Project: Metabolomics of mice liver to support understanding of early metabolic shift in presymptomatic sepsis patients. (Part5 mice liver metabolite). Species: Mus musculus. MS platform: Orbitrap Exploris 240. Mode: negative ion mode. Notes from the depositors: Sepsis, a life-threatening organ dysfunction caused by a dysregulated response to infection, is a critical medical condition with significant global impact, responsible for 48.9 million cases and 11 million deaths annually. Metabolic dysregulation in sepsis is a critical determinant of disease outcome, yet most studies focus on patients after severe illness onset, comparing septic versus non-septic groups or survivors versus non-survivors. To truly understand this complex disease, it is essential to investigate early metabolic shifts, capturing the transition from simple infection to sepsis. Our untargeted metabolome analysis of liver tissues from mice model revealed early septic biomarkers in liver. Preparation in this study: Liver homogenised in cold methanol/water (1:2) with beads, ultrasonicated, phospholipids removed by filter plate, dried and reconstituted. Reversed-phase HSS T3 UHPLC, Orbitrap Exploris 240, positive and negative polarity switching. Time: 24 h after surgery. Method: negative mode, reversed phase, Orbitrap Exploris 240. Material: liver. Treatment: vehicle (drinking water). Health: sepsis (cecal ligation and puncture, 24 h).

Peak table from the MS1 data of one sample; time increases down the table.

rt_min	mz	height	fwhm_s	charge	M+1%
2.74	123.878	1.2e5	109	-	-
2.74	101.934	1.0e5	3	-	-
2.74	165.844	9.1e4	13	-	-
2.74	115.921	8.2e4	3	-	-
2.74	163.897	6.8e4	3	-	-
2.74	134.895	6.4e4	3	-	-
2.74	99.926	6.1e4	3	-	-
2.74	130.936	5.9e4	3	-	-
2.74	285.853	5.1e4	14	-	-
2.74	121.904	4.6e4	4	-	-
2.74	126.874	4.1e4	110	-	-
2.74	173.876	4.1e4	11	-	-
2.74	179.842	3.7e4	23	-	-
2.74	171.947	3.5e4	4	-	-
2.74	147.947	3.4e4	7	-	-
2.75	129.867	1.6e5	109	-	-
2.75	133.907	1.0e5	13	-	-
2.75	145.881	6.7e4	40	-	-
2.75	195.907	4.4e4	23	-	-
2.78	267.146	4.7e4	5	-	-
2.83	129.936	2.0e5	5	-	-
2.84	291.920	9.6e4	4	-	-
2.84	310.933	6.9e4	4	-	-
2.84	285.931	6.7e4	4	-	-
2.84	323.903	4.6e4	5	-	-
2.84	325.900	4.5e4	5	-	-
2.84	365.942	4.5e4	4	-	-
2.84	295.960	3.6e4	4	-	-
2.84	375.971	3.5e4	4	-	-
2.85	136.863	1.1e5	4	-	-
2.85	320.961	3.5e4	4	-	-
2.91	163.847	2.5e5	58	-	-
2.91	150.876	3.4e4	69	-	-
2.93	228.846	8.6e4	20	-	-
2.93	283.856	8.1e4	53	-	-
2.95	238.875	1.5e5	109	-	-
2.95	189.871	1.5e5	109	-	-
2.95	133.907	1.1e5	12	-	-
2.95	119.908	8.0e4	9	-	-
2.95	163.897	4.5e4	6	-	-
2.95	216.870	4.0e4	65	-	-
2.95	203.844	3.9e4	14	-	-
2.95	263.071	3.8e4	4	-	-
2.97	265.890	1.1e5	69	-	-
3.03	102.934	7.7e4	19	-	-
3.04	245.114	2.5e5	4	1	11
3.05	455.787	3.7e4	83	-	-
3.05	657.717	3.3e4	69	-	-
3.07	134.988	7.2e4	45	-	-
3.08	102.933	7.6e4	4	-	-
3.08	332.032	6.0e4	4	-	-
3.08	311.974	5.1e4	4	-	-
3.08	322.003	4.8e4	5	-	-
3.15	317.937	1.1e5	4	-	-
3.15	319.934	6.7e4	4	-	-
3.15	337.994	3.3e4	4	-	-
3.17	327.966	5.2e4	4	-	-
3.20	102.934	7.3e4	7	-	-
3.22	129.936	2.0e5	23	-	-
3.24	102.934	7.8e4	11	-	-
3.24	216.871	3.5e4	37	-	-
3.25	463.794	4.8e4	83	-	-
3.27	500.785	4.5e4	82	-	-
3.32	133.907	1.2e5	20	-	-
3.32	169.907	7.2e4	120	-	-
3.32	155.910	6.0e4	120	-	-
3.32	122.894	5.6e4	123	-	-
3.32	295.882	4.1e4	67	-	-
3.33	123.902	1.8e5	45	-	-
3.33	119.908	4.9e4	8	-	-
3.33	137.036	4.1e4	5	-	-
3.33	257.857	3.5e4	90	-	-
3.35	249.092	5.3e4	5	-	-
3.38	173.987	1.1e5	4	-	-
3.39	220.909	6.9e4	120	-	-
3.39	267.887	3.5e4	68	-	-
3.45	104.929	3.4e4	203	-	-
3.48	102.934	7.8e4	11	-	-
3.49	244.130	8.4e4	5	-	-
3.50	656.715	1.2e5	81	-	-
3.53	117.929	4.1e4	65	-	-
3.53	224.921	3.4e4	62	-	-
3.54	199.899	2.0e5	120	-	-
3.54	173.093	1.5e5	5	1	8
3.54	203.104	5.7e4	5	-	-
3.55	123.902	1.8e5	18	-	-
3.55	141.912	6.4e4	134	-	-
3.58	148.919	5.3e4	212	-	-
3.62	188.056	1.1e5	5	-	-
3.70	129.936	2.3e5	20	-	-
3.70	554.124	1.3e5	7	1	23
3.70	275.919	9.7e4	91	-	-
3.72	309.856	4.8e4	81	-	-
3.73	153.913	1.7e5	119	-	-
3.73	192.929	4.7e4	111	-	-
3.77	244.130	1.8e5	4	1	10
3.77	167.021	6.3e4	5	-	-
3.79	455.758	3.6e4	88	-	-
3.79	161.926	3.5e4	83	-	-
3.83	276.018	9.8e4	4	-	-
3.83	342.997	8.1e4	4	-	-
3.83	264.981	6.1e4	4	-	-
3.83	596.882	5.7e4	4	1	33
3.83	145.941	5.5e4	17	-	-
3.83	389.003	4.2e4	4	-	-
3.83	433.949	4.0e4	5	-	-
3.83	231.020	3.7e4	3	-	-
3.84	511.793	1.5e5	92	-	-
3.84	466.792	4.0e4	97	-	-
3.87	226.900	7.9e4	79	-	-
3.94	230.115	3.6e4	4	-	-
3.97	498.785	5.7e4	80	-	-
3.97	496.790	5.4e4	124	-	-
3.97	263.866	4.3e4	100	-	-
3.98	512.794	4.2e4	79	-	-
3.99	509.798	3.4e4	44	-	-
4.00	274.859	9.1e4	90	-	-
4.00	320.864	3.7e4	35	-	-
4.01	426.230	2.3e5	4	1	17
4.01	286.081	2.1e5	5	1	8
4.01	331.078	1.7e5	4	-	-
4.01	126.881	1.5e5	9	-	-
4.01	444.011	1.4e5	4	1	23
4.01	276.052	1.1e5	4	-	-
4.01	606.944	1.1e5	5	1	34
4.01	128.878	9.8e4	9	-	-
4.01	265.015	8.2e4	5	-	-
4.01	277.041	8.1e4	4	-	-
4.01	283.077	7.6e4	4	-	-
4.01	164.836	7.2e4	9	-	-
4.01	294.088	7.1e4	4	-	-
4.01	298.050	7.1e4	4	-	-
4.01	213.918	6.5e4	5	-	-
4.01	343.031	6.2e4	5	-	-
4.01	448.212	5.7e4	4	-	-
4.01	336.235	5.5e4	4	-	-
4.01	432.011	5.4e4	4	-	-
4.01	339.838	5.1e4	7	-	-
4.01	189.858	4.2e4	7	-	-
4.01	302.989	4.1e4	4	-	-
4.01	210.884	3.6e4	13	-	-
4.01	278.049	3.3e4	4	-	-
4.01	702.097	3.3e4	3	-	-
4.03	353.060	2.4e5	4	1	12
4.03	284.066	1.6e5	4	-	-
4.03	241.083	1.5e5	4	-	-
4.03	399.066	1.4e5	4	1	15
4.03	494.218	1.4e5	4	-	-
4.03	379.218	9.9e4	3	-	-
4.03	187.109	9.6e4	5	-	-
4.03	231.054	6.5e4	4	-	-
4.03	425.224	6.1e4	3	-	-
4.03	267.012	5.5e4	4	-	-
4.03	403.008	5.3e4	5	-	-
4.03	302.063	5.1e4	5	-	-
4.03	274.038	3.3e4	4	-	-
4.04	300.992	4.5e4	5	-	-
4.08	255.822	4.1e4	7	-	-
4.11	123.902	1.9e5	28	-	-
4.11	223.902	1.5e5	79	-	-
4.11	293.885	1.2e5	7	-	-
4.11	303.913	1.2e5	7	-	-
4.11	91.912	8.5e4	133	-	-
4.11	285.853	4.2e4	6	-	-
4.13	163.941	2.3e5	133	-	-
4.13	233.931	1.8e5	133	-	-
4.13	179.936	1.8e5	128	-	-
4.13	465.787	1.3e5	97	-	-
4.13	248.904	1.1e5	92	-	-
4.13	252.916	9.4e4	9	-	-
4.13	102.934	9.1e4	39	-	-
4.13	352.854	8.6e4	8	-	-
4.13	242.887	7.1e4	7	-	-
4.13	125.899	6.4e4	133	-	-
4.13	205.936	5.7e4	128	-	-
4.13	657.717	4.3e4	6	-	-
4.13	151.897	3.8e4	77	-	-
4.13	611.718	3.5e4	7	-	-
4.15	98.907	4.0e4	31	-	-
4.16	304.869	2.0e5	94	-	-
4.16	160.893	5.0e4	50	-	-
4.17	101.941	2.0e5	87	-	-
4.17	332.969	8.0e4	6	-	-
4.17	421.948	7.0e4	6	-	-
4.17	138.907	6.1e4	9	-	-
4.17	352.067	5.1e4	3	-	-
4.17	255.961	4.2e4	4	-	-
4.17	117.936	3.9e4	90	-	-
4.17	166.051	3.8e4	12	-	-
4.17	130.087	3.6e4	4	-	-
4.17	583.874	3.3e4	6	-	-
4.18	321.015	2.5e5	4	1	11
4.18	433.949	2.4e5	4	1	25
4.18	491.194	1.9e5	3	1	24
4.18	265.989	1.8e5	4	-	-
4.18	596.882	1.7e5	6	1	28
4.18	220.991	1.5e5	4	-	-
4.18	350.070	1.4e5	3	-	-
4.18	284.026	1.4e5	4	-	-
4.18	358.104	1.2e5	3	-	-
4.18	273.015	1.1e5	4	-	-
4.18	266.978	1.1e5	4	-	-
4.18	287.987	1.1e5	4	-	-
4.18	254.952	1.0e5	6	-	-
4.18	158.908	1.0e5	8	-	-
4.18	445.189	9.6e4	3	-	-
4.18	392.945	8.8e4	6	-	-
4.18	103.920	8.5e4	19	-	-
4.18	681.971	6.9e4	3	1	23
4.18	292.000	6.9e4	5	-	-
4.18	404.109	6.2e4	3	-	-
4.18	559.181	6.0e4	3	-	-
4.18	267.986	6.0e4	4	-	-
4.18	222.988	6.0e4	3	-	-
4.18	299.007	5.8e4	4	-	-
4.18	464.063	5.5e4	3	-	-
4.18	387.943	5.4e4	3	-	-
4.18	377.089	5.1e4	3	-	-
4.18	333.976	5.1e4	4	-	-
4.18	87.925	5.1e4	17	-	-
4.18	523.032	5.0e4	4	-	-
4.18	538.876	4.8e4	6	-	-
4.18	89.941	4.8e4	5	-	-
4.18	306.080	4.7e4	3	-	-
4.18	373.076	4.6e4	3	-	-
4.18	370.162	4.4e4	3	-	-
4.18	288.995	4.3e4	3	-	-
4.18	377.151	4.1e4	3	-	-
4.18	232.028	4.1e4	4	-	-
4.18	317.021	3.9e4	5	-	-
4.18	96.970	3.8e4	50	-	-
4.18	290.929	3.6e4	6	-	-
4.18	550.876	3.5e4	6	-	-
4.18	542.080	3.4e4	3	-	-
4.18	579.879	3.4e4	6	-	-
4.18	257.957	3.3e4	4	-	-
4.20	143.935	2.0e5	13	-	-
4.20	389.003	1.8e5	6	1	13
4.20	213.918	9.5e4	6	-	-
4.20	256.948	5.7e4	5	-	-
4.20	203.889	5.1e4	9	-	-
4.20	317.998	4.6e4	3	-	-
4.20	106.944	4.3e4	8	-	-
4.20	292.926	3.9e4	6	-	-
4.20	114.918	3.7e4	6	-	-
4.20	346.865	3.6e4	45	1	39
4.21	348.859	2.2e5	92	-	-
4.21	349.868	1.1e5	8	-	-
4.21	162.893	7.4e4	67	-	-
4.21	146.931	6.2e4	18	-	-
4.21	219.081	5.0e4	5	-	-
4.21	92.920	4.6e4	8	-	-
4.21	307.969	4.4e4	4	-	-
4.22	155.874	2.2e5	32	-	-
4.22	136.910	1.9e5	8	-	-
4.22	157.872	1.4e5	32	-	-
4.22	136.863	1.3e5	31	-	-
4.22	344.866	5.1e4	38	-	-
4.22	159.894	4.4e4	63	-	-
4.22	156.895	3.8e4	68	-	-
4.22	235.076	3.6e4	4	-	-
4.22	161.894	3.3e4	26	-	-
4.23	326.830	8.3e4	8	-	-
4.23	182.897	6.8e4	20	-	-
4.23	197.890	6.0e4	8	-	-
4.23	258.916	5.2e4	8	-	-
4.23	210.885	4.4e4	8	-	-
4.23	207.919	3.4e4	8	-	-
4.24	352.013	3.4e4	3	-	-
4.25	239.903	1.5e5	106	-	-
4.25	234.928	8.0e4	6	-	-
4.25	362.042	4.4e4	3	-	-
4.26	255.936	3.6e4	6	-	-
4.28	274.973	1.1e5	3	-	-
4.28	257.914	9.4e4	22	-	-
4.28	234.956	8.6e4	3	-	-
4.28	130.051	7.8e4	4	-	-
4.28	380.886	7.6e4	4	-	-
4.28	264.945	7.5e4	3	-	-
4.28	279.954	7.5e4	3	-	-
4.28	397.889	3.6e4	3	-	-
4.28	426.892	3.6e4	3	-	-
4.28	302.943	3.3e4	3	-	-
4.29	378.098	5.1e4	3	-	-
4.30	286.189	2.2e5	3	1	13
4.30	117.019	6.3e4	4	-	-
4.33	163.847	1.6e5	6	-	-
4.33	161.850	1.6e5	6	-	-
4.33	293.885	1.1e5	12	-	-
4.33	265.890	6.8e4	7	-	-
4.33	197.808	6.4e4	7	-	-
4.33	498.785	4.6e4	13	-	-
4.33	230.843	4.5e4	7	-	-
4.33	285.853	3.8e4	8	-	-
4.33	157.863	3.5e4	7	-	-
4.35	307.856	1.7e5	142	-	-
4.35	328.828	5.0e4	11	-	-
4.35	295.882	3.7e4	13	-	-
4.36	157.872	1.6e5	11	-	-
4.36	453.786	6.2e4	13	1	23
4.36	159.869	4.6e4	11	-	-
4.36	482.790	4.3e4	13	-	-
4.36	178.880	4.2e4	5	-	-
4.37	137.036	1.1e5	3	-	-
4.37	656.716	8.7e4	6	1	30
4.37	496.790	4.4e4	12	-	-
4.37	253.965	3.5e4	10	-	-
4.38	244.130	3.4e4	4	-	-
4.39	362.042	8.6e4	3	-	-
4.39	352.013	5.6e4	4	-	-
4.39	341.984	5.4e4	2	-	-
4.39	262.087	4.1e4	3	-	-
4.39	317.044	4.1e4	3	-	-
4.39	187.109	3.9e4	3	-	-
4.39	343.981	3.8e4	4	-	-
4.40	324.989	2.4e5	3	-	-
4.40	180.067	1.7e5	3	-	-
4.40	325.997	1.6e5	3	-	-
4.40	267.099	7.6e4	3	-	-
4.40	350.937	6.2e4	4	-	-
4.40	360.965	5.8e4	3	-	-
4.40	425.922	5.7e4	3	-	-
4.40	314.960	5.5e4	3	-	-
4.40	370.994	4.0e4	4	-	-
4.43	336.168	1.0e5	3	-	-
4.44	205.065	1.4e5	4	-	-
4.44	181.037	1.3e5	2	-	-
4.44	189.858	5.9e4	15	-	-
4.44	153.900	5.8e4	12	-	-
4.44	231.099	5.0e4	4	-	-
4.45	126.881	1.8e5	13	-	-
4.45	128.878	1.2e5	12	-	-
4.45	161.850	1.2e5	5	-	-
4.45	326.830	1.2e5	11	-	-
4.45	187.861	9.8e4	12	-	-
4.45	164.836	9.2e4	13	-	-
4.45	183.848	8.7e4	12	-	-
4.45	248.887	8.1e4	12	-	-
4.45	134.988	7.8e4	48	-	-
4.45	338.859	7.6e4	13	-	-
4.45	494.790	7.1e4	13	-	-
4.45	193.877	5.1e4	12	-	-
4.45	149.887	4.3e4	16	-	-
4.45	212.882	4.2e4	11	-	-
4.45	207.919	4.0e4	14	-	-
4.45	203.906	3.4e4	11	-	-
4.46	180.900	2.2e5	13	-	-
4.46	229.874	2.1e5	17	-	-
4.46	219.845	1.9e5	17	-	-
4.46	219.081	1.8e5	3	-	-
4.46	170.871	1.6e5	13	-	-
4.46	136.863	1.3e5	11	-	-
4.46	172.868	1.3e5	13	-	-
4.46	221.843	1.2e5	18	-	-
4.46	209.834	1.0e5	4	-	-
4.46	308.162	8.9e4	3	-	-
4.46	211.918	7.7e4	6	-	-
4.46	197.890	7.5e4	6	-	-
4.46	170.833	6.5e4	11	-	-
4.46	238.858	6.1e4	14	-	-
4.46	265.890	5.9e4	7	-	-
4.46	267.146	5.9e4	3	-	-
4.46	210.885	5.3e4	11	-	-
4.46	364.003	4.5e4	3	-	-
4.46	308.865	4.4e4	13	-	-
4.46	168.836	4.2e4	13	-	-
4.46	353.975	4.1e4	3	-	-
4.46	98.907	3.7e4	12	-	-
4.46	611.718	3.4e4	11	-	-
4.46	297.827	3.4e4	20	-	-
4.46	230.843	3.4e4	5	-	-
4.47	163.929	3.7e4	13	-	-
4.49	258.182	3.4e4	3	-	-
4.50	111.009	1.0e5	2	-	-
4.50	157.931	7.5e4	3	-	-
4.50	141.936	4.0e4	3	-	-
4.50	133.014	3.4e4	2	-	-
4.51	633.127	2.4e5	3	1	24
4.51	232.931	2.0e5	3	-	-
4.51	103.040	1.9e5	3	-	-
4.51	343.995	1.6e5	4	-	-
4.51	188.941	1.4e5	3	1	19
4.51	764.989	1.1e5	3	1	40
4.51	664.561	1.1e5	3	-	-
4.51	649.094	1.0e5	3	-	-
4.51	229.937	9.2e4	3	-	-
4.51	68.017	8.6e4	3	-	-
4.51	687.047	7.9e4	3	1	38
4.51	637.602	7.8e4	3	-	-
4.51	185.947	7.7e4	3	-	-
4.51	175.942	7.6e4	3	-	-
4.51	143.952	6.8e4	4	-	-
4.51	299.919	6.7e4	4	-	-
4.51	692.025	6.7e4	3	-	-
4.51	663.068	6.5e4	3	-	-
4.51	669.061	6.3e4	3	-	-
4.51	711.071	6.2e4	3	-	-
4.51	693.024	5.6e4	3	-	-
4.51	186.934	4.7e4	3	-	-
4.51	673.073	4.3e4	3	-	-
